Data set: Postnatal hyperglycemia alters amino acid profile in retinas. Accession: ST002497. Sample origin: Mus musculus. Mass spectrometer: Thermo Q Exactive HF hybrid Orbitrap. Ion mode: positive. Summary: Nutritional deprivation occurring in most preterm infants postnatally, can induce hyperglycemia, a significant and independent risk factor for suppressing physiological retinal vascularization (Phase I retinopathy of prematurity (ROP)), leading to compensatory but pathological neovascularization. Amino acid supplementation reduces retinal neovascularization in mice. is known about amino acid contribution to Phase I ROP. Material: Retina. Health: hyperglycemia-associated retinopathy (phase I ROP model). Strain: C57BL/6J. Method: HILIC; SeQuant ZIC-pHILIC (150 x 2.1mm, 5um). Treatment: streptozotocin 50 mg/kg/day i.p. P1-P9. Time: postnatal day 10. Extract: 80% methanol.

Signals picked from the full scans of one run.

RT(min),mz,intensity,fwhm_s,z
12.39,652.053,4.0e4,17,-
12.41,241.129,1.9e5,12,1
12.41,218.113,5.8e4,11,-
12.41,164.067,4.2e4,45,-
12.41,272.171,4.1e4,27,-
12.43,358.122,2.6e5,11,1
12.43,234.077,1.3e5,28,-
12.43,156.113,8.1e4,17,-
12.43,246.156,6.9e4,13,-
12.46,137.046,2.6e5,15,-
12.46,332.156,2.6e5,15,1
12.46,371.036,1.4e5,11,1
12.46,149.056,1.2e5,12,-
12.46,148.004,1.1e5,13,-
12.46,97.992,6.5e4,41,-
12.46,128.954,5.9e4,11,-
12.46,341.106,4.0e4,9,-
12.48,120.066,3.4e5,52,-
12.48,139.018,2.6e5,37,-
12.48,365.105,1.7e5,14,1
12.48,213.048,1.7e5,11,-
12.48,302.164,1.2e5,15,-
12.48,330.073,9.1e4,15,-
12.48,284.085,6.3e4,11,-
12.48,298.096,6.0e4,22,-
12.48,277.046,5.7e4,10,-
12.48,169.986,5.6e4,13,-
12.48,162.087,4.1e4,15,-
12.48,162.984,3.9e4,40,-
12.50,255.064,3.9e5,12,1
12.50,255.008,1.2e5,12,-
12.50,450.158,9.5e4,10,-
12.50,260.074,4.8e4,11,-
12.50,428.176,4.4e4,14,-
12.52,253.008,8.6e4,10,-
12.52,187.071,4.3e4,14,-
12.55,231.026,8.1e4,14,-
12.55,218.150,7.5e4,14,-
12.55,170.012,4.1e4,11,-
12.55,378.017,3.7e4,7,-
12.57,185.990,1.3e5,8,-
12.57,156.111,7.9e4,18,-
12.57,241.985,7.3e4,10,-
12.57,263.030,4.4e4,11,-
12.57,304.100,4.3e4,11,-
12.57,490.073,4.2e4,10,-
12.60,270.100,4.1e5,14,-
12.60,134.081,3.5e5,14,1
12.60,327.009,9.2e4,8,-
12.60,364.994,6.8e4,10,-
12.60,273.119,6.2e4,11,-
12.60,233.026,6.1e4,15,-
12.60,561.197,5.6e4,15,-
12.60,468.028,4.1e4,8,-
12.62,305.027,4.8e5,12,1
12.62,205.035,1.6e5,19,-
12.62,257.152,9.8e4,38,1
12.62,148.071,5.0e4,15,-
12.62,505.236,4.2e4,12,-
12.62,158.129,3.8e4,24,-
12.64,106.087,2.5e5,24,-
12.64,446.046,2.1e5,9,1
12.64,343.012,1.8e5,11,-
12.64,466.021,9.9e4,9,-
12.64,291.112,9.3e4,24,-
12.64,587.066,8.2e4,8,-
12.64,292.113,6.4e4,18,-
12.64,212.151,5.7e4,15,-
12.64,181.083,5.2e4,18,-
12.64,309.137,5.0e4,31,-
12.64,347.167,4.7e4,11,-
12.64,120.966,4.1e4,43,-
12.64,132.050,3.9e4,27,-
12.64,728.084,3.7e4,7,-
12.66,565.084,2.8e5,9,1
12.66,141.996,2.2e5,6,-
12.66,325.092,2.0e5,11,1
12.66,184.029,1.4e5,12,-
12.66,706.103,9.4e4,8,-
12.66,156.042,7.3e4,10,-
12.66,382.068,6.6e4,15,-
12.66,176.079,5.5e4,15,-
12.66,523.087,5.1e4,9,-
12.69,220.003,3.9e5,15,-
12.69,804.081,4.3e4,8,-
12.69,158.056,4.0e4,15,-
12.71,282.118,3.2e5,15,1
12.71,353.114,2.6e5,12,1
12.71,184.118,1.5e5,15,-
12.71,143.023,8.8e4,15,-
12.71,663.060,8.7e4,8,-
12.71,233.106,6.5e4,12,-
12.71,522.041,6.3e4,11,-
12.71,422.224,3.7e4,13,-
12.73,278.093,6.4e4,15,-
12.73,761.037,4.9e4,9,-
12.73,214.099,3.9e4,20,-
12.75,277.012,5.4e4,13,-
12.75,545.987,4.2e4,17,-
12.75,175.040,4.2e4,16,-
